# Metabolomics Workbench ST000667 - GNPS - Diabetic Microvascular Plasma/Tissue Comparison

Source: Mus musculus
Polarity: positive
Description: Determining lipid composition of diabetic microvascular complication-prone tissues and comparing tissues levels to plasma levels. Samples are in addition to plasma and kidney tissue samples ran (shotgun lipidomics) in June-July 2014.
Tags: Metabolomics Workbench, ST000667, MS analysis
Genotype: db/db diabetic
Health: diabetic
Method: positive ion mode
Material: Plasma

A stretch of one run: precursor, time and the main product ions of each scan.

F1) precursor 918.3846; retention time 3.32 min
[689.2466, 5]
[783.2845, 3]
[807.3180, 43]
[901.3571, 100]
[918.3865, 16]

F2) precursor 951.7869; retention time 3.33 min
[309.2135, 4]
[323.2279, 15]
[327.2194, 5]
[565.3687, 10]
[566.4229, 4]
[607.4973, 36]
[607.5195, 6]
[667.5291, 100]
[685.5253, 4]
[805.5057, 4]
[807.3099, 6]
[891.4519, 10]
[891.5323, 7]
[891.7624, 24]
[891.7849, 4]
[891.8174, 4]
[951.7750, 7]

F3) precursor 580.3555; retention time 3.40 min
[116.9686, 9]
[184.0728, 3]
[195.0358, 100]
[580.3572, 23]

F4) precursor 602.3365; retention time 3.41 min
[217.0171, 64]
[220.1653, 8]
[221.1765, 35]
[250.1766, 34]
[266.1751, 12]
[294.1655, 5]
[362.3044, 17]
[408.3129, 52]
[415.2115, 6]
[482.2209, 11]
[496.2052, 2]
[542.2347, 29]
[543.2640, 10]
[585.1631, 5]
[602.3400, 100]

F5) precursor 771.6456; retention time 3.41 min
[228.1969, 17]
[244.1888, 20]
[371.0673, 28]
[411.0546, 72]
[427.0087, 15]
[445.0107, 93]
[462.2639, 39]
[468.0594, 16]
[480.2757, 68]
[498.2885, 25]
[577.4000, 70]
[577.5239, 18]
[609.2842, 18]
[651.3330, 37]
[711.2692, 98]
[711.3124, 20]
[711.3446, 39]
[711.4783, 100]
[727.5319, 30]
[754.5111, 20]
[754.5312, 88]
[754.5604, 20]

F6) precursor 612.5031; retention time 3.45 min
[59.0641, 6]
[71.0874, 3]
[89.0677, 6]
[195.0362, 8]
[237.0812, 3]
[357.0506, 5]
[357.0756, 10]
[402.9871, 4]
[418.3389, 8]
[475.0251, 11]
[487.0547, 27]
[487.0714, 10]
[499.0873, 9]
[510.2409, 9]
[552.2372, 5]
[554.3087, 5]
[559.4709, 10]
[577.3795, 7]
[577.4575, 7]
[595.4473, 4]
[595.4780, 27]
[612.4999, 100]

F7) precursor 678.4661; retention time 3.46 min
[184.0737, 14]
[195.0276, 1]
[195.0423, 2]
[201.0556, 1]
[395.0740, 9]
[559.1622, 1]
[616.1731, 2]
[617.1675, 2]
[617.2060, 4]
[617.9909, 3]
[618.1607, 10]
[618.1747, 7]
[618.1942, 13]
[618.2502, 7]
[618.2891, 1]
[676.3024, 7]
[678.4700, 100]

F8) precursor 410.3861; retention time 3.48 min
[98.0595, 3]
[108.0812, 4]
[123.1166, 3]
[140.1064, 100]
[149.0228, 36]
[167.0343, 3]
[256.2620, 4]
[350.2429, 9]
[377.3495, 4]
[393.2283, 9]
[395.3641, 97]
[410.3832, 74]

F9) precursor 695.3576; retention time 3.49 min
[59.0597, 7]
[305.0247, 2]
[426.9959, 3]
[442.9828, 4]
[529.2270, 4]
[531.2191, 2]
[533.2150, 2]
[547.2412, 4]
[547.2759, 3]
[573.1625, 1]
[579.5238, 2]
[580.5331, 27]
[635.1141, 9]
[635.2012, 2]
[695.3555, 100]

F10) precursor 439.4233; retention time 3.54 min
[59.0629, 78]
[69.0461, 7]
[89.0618, 15]
[109.1069, 9]
[123.1175, 7]
[133.0847, 17]
[214.9552, 38]
[239.1458, 44]
[240.1495, 29]
[256.9641, 28]
[272.9735, 11]
[274.9685, 18]
[275.0200, 8]
[276.9308, 9]
[318.9667, 23]
[319.1978, 11]
[358.9610, 10]
[404.3156, 8]
[421.4051, 8]
[422.3441, 26]
[422.3692, 31]
[439.4195, 100]

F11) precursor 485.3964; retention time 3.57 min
[59.0633, 35]
[151.1491, 7]
[175.0185, 15]
[176.0177, 6]
[195.0400, 14]
[231.0776, 16]
[232.0922, 6]
[298.9854, 15]
[300.9073, 9]
[320.9228, 10]
[355.2070, 10]
[356.2047, 42]
[403.3502, 6]
[411.2777, 19]
[412.2713, 100]
[412.3194, 6]
[421.0310, 11]
[425.0266, 9]
[425.2924, 16]
[468.3322, 7]
[468.3543, 12]
[468.4006, 11]

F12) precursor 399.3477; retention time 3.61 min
[57.0711, 13]
[59.0636, 19]
[174.9381, 8]
[180.9814, 6]
[199.0739, 43]
[214.9525, 9]
[232.9735, 9]
[232.9855, 7]
[256.9656, 41]
[274.9716, 8]
[276.9541, 7]
[293.0070, 5]
[299.1628, 81]
[306.2840, 5]
[338.9667, 100]
[356.9818, 5]
[357.0108, 7]
[364.3286, 7]
[381.2852, 9]
[381.3130, 12]
[382.3767, 85]
[399.3531, 9]

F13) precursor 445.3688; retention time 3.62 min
[59.0627, 29]
[133.0821, 6]
[195.0350, 16]
[236.9367, 9]
[254.9895, 6]
[279.0084, 12]
[296.9799, 10]
[296.9932, 5]
[297.0224, 6]
[314.9998, 10]
[315.0103, 3]
[316.1895, 13]
[322.9065, 20]
[340.9817, 30]
[341.0145, 35]
[363.2438, 7]
[382.9791, 7]
[410.3026, 4]
[410.3326, 15]
[428.3147, 12]
[429.0850, 39]
[445.3668, 100]

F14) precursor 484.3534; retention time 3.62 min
[59.0638, 3]
[69.0707, 4]
[175.0158, 17]
[231.0789, 20]
[299.1399, 3]
[355.2017, 32]
[411.2639, 100]
[467.3664, 7]
[484.3508, 15]

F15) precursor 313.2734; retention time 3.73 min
[57.0716, 3]
[65.0413, 3]
[91.0551, 75]
[97.1010, 3]
[118.0892, 8]
[119.0885, 6]
[149.0235, 100]
[205.0856, 29]
[205.1064, 4]
[222.1229, 5]
[239.2391, 9]
[295.2962, 12]
[313.2766, 7]

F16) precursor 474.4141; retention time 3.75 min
[109.1009, 6]
[125.0928, 3]
[137.1302, 4]
[139.0748, 6]
[149.1293, 9]
[151.1444, 9]
[157.0875, 6]
[167.1422, 6]
[195.0383, 11]
[195.1380, 100]
[196.0398, 4]
[280.0942, 6]
[325.3089, 52]
[331.1884, 18]
[401.2073, 4]
[401.2267, 4]
[411.2858, 5]
[414.2991, 8]
[439.3878, 5]
[457.2837, 12]
[457.3307, 79]
[474.4093, 93]

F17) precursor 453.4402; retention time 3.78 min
[59.0629, 71]
[239.1489, 6]
[240.1538, 2]
[259.0541, 3]
[259.0665, 10]
[333.1398, 4]
[352.2172, 4]
[418.3582, 4]
[418.3885, 2]
[435.3229, 2]
[436.3876, 3]
[453.4424, 100]

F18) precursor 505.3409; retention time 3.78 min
[57.0745, 5]
[59.0618, 38]
[89.0557, 9]
[89.0631, 3]
[116.9638, 13]
[133.0863, 48]
[195.0355, 61]
[221.1403, 23]
[322.9099, 50]
[383.0044, 12]
[444.9396, 13]
[444.9619, 7]
[445.2090, 20]
[445.2611, 52]
[460.9543, 27]
[461.0513, 13]
[463.2707, 20]
[496.8689, 23]
[496.8784, 41]
[496.9054, 14]
[505.3430, 100]

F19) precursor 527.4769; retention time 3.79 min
[59.0626, 54]
[85.1041, 3]
[89.0584, 3]
[133.0868, 12]
[134.0903, 4]
[155.1006, 7]
[177.1178, 11]
[195.0331, 5]
[217.0198, 7]
[327.1901, 19]
[328.2054, 34]
[369.2748, 7]
[416.0376, 7]
[467.2632, 5]
[467.3349, 20]
[467.3578, 10]
[474.4430, 7]
[492.4246, 20]
[510.4023, 15]
[518.8773, 8]
[518.8951, 10]
[527.4713, 100]

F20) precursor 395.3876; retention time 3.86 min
[59.0624, 99]
[60.0649, 12]
[109.1021, 4]
[123.1172, 5]
[151.1479, 5]
[201.0456, 5]
[378.3468, 4]
[395.3855, 100]

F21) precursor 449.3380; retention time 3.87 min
[59.0628, 100]
[116.9679, 11]
[195.0354, 14]
[256.9623, 16]
[256.9787, 13]
[281.0204, 5]
[303.0249, 8]
[303.0581, 11]
[362.9681, 3]
[387.2165, 27]
[387.2456, 10]
[389.2505, 97]
[389.3272, 19]
[407.2571, 31]
[407.2767, 23]

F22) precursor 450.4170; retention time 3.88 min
[57.0707, 3]
[59.0624, 39]
[60.0653, 5]
[89.0591, 24]
[133.0787, 4]
[133.0913, 11]
[149.0182, 3]
[151.0974, 17]
[195.0397, 4]
[267.0171, 6]
[285.2772, 7]
[327.9668, 19]
[341.0515, 7]
[347.3152, 100]
[349.1764, 7]
[390.2574, 25]
[415.3241, 10]
[432.3856, 5]
[433.2724, 11]
[433.3297, 8]
[433.3837, 46]
[450.4194, 33]

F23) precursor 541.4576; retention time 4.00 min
[59.0627, 21]
[165.0921, 3]
[191.1057, 6]
[192.1131, 4]
[195.0375, 3]
[207.1057, 3]
[217.0155, 5]
[253.1053, 4]
[254.1069, 5]
[327.2050, 5]
[328.2056, 3]
[332.9730, 3]
[347.2643, 4]
[380.2424, 7]
[380.2657, 3]
[481.3107, 8]
[488.4689, 2]
[506.4323, 4]
[509.4084, 3]
[524.4014, 12]
[524.4376, 5]
[541.4553, 100]

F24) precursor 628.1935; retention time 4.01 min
[207.0319, 4]
[223.0633, 24]
[266.9985, 15]
[281.0506, 17]
[285.0102, 5]
[297.0829, 9]
[299.0616, 4]
[341.0171, 17]
[355.0697, 93]
[359.0298, 3]
[371.1013, 100]
[429.0877, 16]
[445.1207, 25]
[593.1559, 6]
[611.1683, 4]
[628.1943, 50]

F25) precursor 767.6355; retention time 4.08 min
[119.0848, 6]
[175.1342, 11]
[233.1719, 9]
[291.2205, 8]
[337.0227, 6]
[349.2679, 8]
[413.2544, 6]
[425.3164, 3]
[455.1009, 9]
[483.3504, 100]
[493.1186, 7]
[531.1340, 7]
[571.1623, 25]
[611.2220, 5]
[649.2149, 77]
[689.2397, 64]
[750.6057, 31]
[767.6446, 55]

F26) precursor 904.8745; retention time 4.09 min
[769.2971, 7]
[809.3263, 6]
[885.3688, 23]
[886.3713, 6]
[887.3750, 100]
[888.3791, 6]
[904.8729, 6]

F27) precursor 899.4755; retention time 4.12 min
[888.4050, 6]
[890.3853, 5]
[891.3793, 100]
[892.3647, 9]
[894.4019, 5]

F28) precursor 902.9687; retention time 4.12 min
[649.2108, 4]
[689.2422, 4]
[767.2893, 11]
[768.2913, 4]
[807.3203, 8]
[808.3239, 3]
[885.3646, 100]
[886.3686, 64]

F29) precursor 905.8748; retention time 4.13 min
[767.2902, 5]
[768.2912, 5]
[769.2955, 4]
[770.2978, 5]
[807.3239, 4]
[808.3189, 3]
[810.3295, 4]
[885.3646, 37]
[886.3696, 51]
[887.3741, 25]
[888.3760, 100]
[905.8763, 19]

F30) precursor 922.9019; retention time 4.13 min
[807.3315, 3]
[885.3691, 100]
[888.3893, 5]
[902.3771, 11]
[902.4129, 5]
[908.3414, 3]

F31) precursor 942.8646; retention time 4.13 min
[59.0621, 3]
[552.4116, 23]
[767.2962, 5]
[885.3555, 18]
[885.3834, 8]
[904.3407, 100]
[908.3271, 6]
[940.3842, 3]
[942.8608, 41]

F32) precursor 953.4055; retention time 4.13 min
[69.0469, 3]
[767.3105, 2]
[830.9952, 1]
[885.3662, 12]
[893.3701, 13]
[907.3445, 4]
[908.3029, 1]
[908.3718, 2]
[953.4035, 100]

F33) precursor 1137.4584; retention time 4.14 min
[195.0359, 9]
[253.0884, 28]
[943.4188, 100]
[1079.4069, 4]
[1137.4542, 32]

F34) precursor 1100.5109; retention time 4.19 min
[767.2914, 4]
[885.3677, 99]
[886.3724, 57]
[887.3734, 5]
[902.3974, 11]
[903.3956, 6]
[904.8728, 6]
[905.3727, 16]
[907.3494, 100]
[908.3552, 59]
[1100.5131, 25]

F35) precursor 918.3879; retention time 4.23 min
[665.2030, 6]
[705.2389, 4]
[783.2852, 59]
[901.3639, 100]
[918.3919, 13]

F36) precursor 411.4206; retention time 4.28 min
[217.0176, 100]
[235.0343, 3]
[293.0084, 4]
[351.2585, 36]
[355.2130, 8]
[369.2693, 14]
[393.3702, 4]

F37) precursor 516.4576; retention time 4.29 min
[59.0642, 46]
[69.0705, 5]
[97.1055, 6]
[129.0901, 7]
[141.0854, 21]
[147.1103, 7]
[225.1444, 9]
[336.2780, 11]
[336.2886, 60]
[354.2903, 66]
[358.2956, 28]
[369.3661, 17]
[373.2672, 22]
[396.3050, 6]
[413.3086, 12]
[434.2647, 18]
[481.3708, 32]
[481.3852, 34]
[481.4247, 100]
[499.3669, 39]
[499.4031, 32]
[499.4409, 13]

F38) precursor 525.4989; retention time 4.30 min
[59.0622, 67]
[104.1051, 3]
[128.9529, 2]
[142.0988, 2]
[184.0725, 5]
[195.0318, 6]
[405.2727, 3]
[448.1245, 2]
[452.2223, 3]
[463.2491, 5]
[465.2578, 10]
[507.3508, 2]
[508.3542, 3]
[525.5005, 100]

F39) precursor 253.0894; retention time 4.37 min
[59.0626, 39]
[116.9677, 70]
[134.9788, 8]
[152.9911, 3]
[195.0357, 100]
[253.0889, 11]

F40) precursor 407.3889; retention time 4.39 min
[69.0450, 6]
[81.0701, 4]
[123.1172, 6]
[139.0750, 6]
[193.1923, 10]
[193.1991, 17]
[282.0481, 8]
[302.9622, 9]
[302.9770, 9]
[407.3860, 100]

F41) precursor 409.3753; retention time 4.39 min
[59.0620, 100]
[71.0866, 7]
[107.0457, 11]
[149.0205, 56]
[149.0314, 31]
[150.0255, 40]
[150.0636, 8]
[167.0683, 17]
[172.9463, 14]
[195.0357, 18]
[225.0829, 16]
[280.1681, 13]
[307.9851, 12]
[335.2550, 10]
[336.2597, 67]
[374.2370, 15]
[390.9887, 10]
[391.3195, 5]
[392.2623, 21]
[392.2924, 35]
[392.3182, 10]
[392.3462, 21]

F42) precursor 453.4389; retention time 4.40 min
[59.0630, 100]
[89.0648, 44]
[195.0367, 24]
[195.0938, 8]
[217.0172, 42]
[259.0641, 84]
[435.4063, 36]
[436.3777, 54]

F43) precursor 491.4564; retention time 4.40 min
[59.0623, 1]
[123.0804, 1]
[123.1164, 3]
[352.3311, 2]
[390.3739, 1]
[418.3656, 18]
[431.2384, 1]
[435.2223, 1]
[456.3551, 1]
[489.8758, 2]
[491.4570, 100]

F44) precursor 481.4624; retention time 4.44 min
[59.0632, 100]
[95.0838, 10]
[195.0358, 75]
[216.9500, 13]
[223.0593, 11]
[256.9030, 22]
[256.9616, 18]
[256.9999, 27]
[275.0130, 28]
[298.0929, 12]
[300.9862, 24]
[334.9606, 12]
[379.1978, 10]
[420.9742, 28]
[421.3183, 14]
[428.3819, 11]
[446.3671, 13]
[463.4462, 13]
[464.1266, 14]
[464.3751, 15]
[464.3997, 26]
[464.4271, 43]

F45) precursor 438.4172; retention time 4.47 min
[59.0617, 7]
[89.0588, 8]
[133.0877, 33]
[140.1060, 60]
[149.0271, 16]
[177.1155, 11]
[239.1493, 100]
[257.9647, 13]
[403.3437, 6]
[421.3271, 3]
[421.3573, 27]
[423.3887, 74]
[438.4175, 47]

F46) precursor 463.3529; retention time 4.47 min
[59.0632, 39]
[73.0509, 15]
[195.0365, 5]
[222.9651, 5]
[341.0107, 13]
[342.0331, 26]
[360.0241, 7]
[403.3622, 56]
[430.0908, 100]
[446.1285, 82]

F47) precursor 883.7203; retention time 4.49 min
[117.0905, 5]
[175.1315, 8]
[233.1745, 6]
[291.2183, 10]
[407.2945, 4]
[546.4348, 3]
[599.4368, 100]
[805.0865, 3]
[866.6561, 8]
[866.6813, 16]
[866.7128, 17]
[883.7149, 84]

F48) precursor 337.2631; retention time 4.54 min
[59.0621, 22]
[143.1179, 5]
[198.9646, 4]
[201.0424, 13]
[216.9491, 20]
[216.9637, 13]
[217.0318, 17]
[234.9557, 32]
[274.9787, 5]
[279.0973, 100]

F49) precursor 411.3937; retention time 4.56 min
[74.0615, 6]
[149.0247, 6]
[217.0166, 80]
[254.2472, 3]
[303.3090, 7]
[321.3109, 13]
[338.3416, 100]
[411.3903, 16]

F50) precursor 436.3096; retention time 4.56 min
[374.2734, 10]
[376.2868, 59]
[392.2896, 2]
[394.2946, 20]
[419.3150, 3]
[436.3097, 100]

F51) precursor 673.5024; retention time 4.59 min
[184.0739, 100]
[335.1222, 55]
[336.1304, 8]
[655.3928, 33]

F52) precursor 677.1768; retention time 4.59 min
[303.3052, 6]
[304.3089, 5]
[321.3154, 13]
[322.3193, 13]
[338.3426, 98]
[339.3464, 100]

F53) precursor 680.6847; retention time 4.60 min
[239.0064, 7]
[282.9658, 11]
[303.3036, 5]
[322.3120, 4]
[323.3246, 4]
[338.3406, 56]
[338.3684, 4]
[339.3434, 18]
[340.3547, 5]
[341.3478, 10]
[342.0957, 4]
[342.3573, 5]
[342.9758, 5]
[343.0418, 4]
[343.3492, 100]
[491.3659, 6]
[574.2626, 9]
[576.2540, 4]
[576.2810, 4]
[620.3167, 8]
[663.4710, 4]
[680.6766, 24]

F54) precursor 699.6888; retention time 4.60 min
[360.3238, 47]
[361.3272, 100]
[362.3304, 44]
[505.4618, 5]
[505.4842, 4]

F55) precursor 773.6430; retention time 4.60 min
[376.2914, 10]
[394.2957, 8]
[436.3094, 100]
[454.3143, 5]
[773.6393, 43]

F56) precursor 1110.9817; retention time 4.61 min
[360.3274, 3]
[436.3102, 72]
[454.3134, 4]
[773.6422, 100]
[1110.9830, 64]

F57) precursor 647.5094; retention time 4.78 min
[195.0379, 8]
[308.1971, 18]
[374.2403, 26]
[392.2554, 100]
[453.1036, 6]
[528.4347, 9]
[585.2967, 3]
[612.4742, 4]
[630.4948, 13]
[647.5135, 64]

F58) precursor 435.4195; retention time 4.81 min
[59.0636, 13]
[71.0898, 4]
[109.1084, 5]
[116.9698, 9]
[123.1139, 5]
[123.1186, 12]
[137.1267, 12]
[149.1304, 8]
[151.1481, 16]
[167.1467, 6]
[179.0000, 5]
[193.1934, 7]
[195.0313, 9]
[195.0421, 12]
[216.9521, 6]
[314.9885, 100]
[374.9415, 15]
[375.0097, 14]
[375.3368, 10]
[400.2812, 10]
[400.3351, 14]
[435.4130, 96]

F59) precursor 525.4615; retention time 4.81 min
[59.0618, 82]
[184.0741, 11]
[195.0349, 6]
[256.9822, 7]
[256.9981, 20]
[405.0637, 17]
[405.2995, 17]
[405.3072, 40]
[421.0125, 35]
[443.3077, 53]
[452.2281, 9]
[463.1229, 18]
[463.2702, 27]
[465.3295, 100]
[467.3618, 9]
[481.2853, 28]
[482.3509, 62]
[507.3790, 47]
[508.4064, 19]
[508.4591, 48]
[508.4732, 48]
[525.4605, 82]

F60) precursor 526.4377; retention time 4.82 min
[59.0645, 14]
[89.0611, 12]
[111.1112, 6]
[133.0860, 55]
[137.0968, 6]
[175.1426, 5]
[177.1093, 24]
[177.1243, 5]
[221.1442, 11]
[253.1487, 11]
[309.1833, 14]
[327.2042, 100]
[365.2701, 10]
[365.2775, 8]
[383.2789, 7]
[405.9511, 22]
[406.2888, 5]
[491.3967, 11]
[491.4222, 29]
[491.4744, 24]
[509.4041, 36]
[509.4945, 14]

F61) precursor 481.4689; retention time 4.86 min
[59.0618, 61]
[59.0731, 27]
[195.0309, 16]
[257.0026, 56]
[272.9922, 77]
[282.0566, 19]
[464.3846, 100]
[481.4691, 51]

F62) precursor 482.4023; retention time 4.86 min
[89.0594, 13]
[133.0837, 6]
[133.0885, 4]
[177.1168, 8]
[225.0604, 4]
[283.1754, 42]
[418.9168, 6]
[419.9414, 4]
[433.3462, 6]
[441.2938, 100]
[443.8922, 6]
[447.4197, 6]
[465.3644, 3]
[465.3887, 12]
[465.4372, 16]
[482.4021, 73]

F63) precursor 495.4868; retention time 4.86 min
[59.0625, 67]
[195.0397, 5]
[413.2599, 8]
[413.3345, 7]
[437.4025, 18]
[437.4202, 5]
[478.4090, 4]
[495.4878, 100]
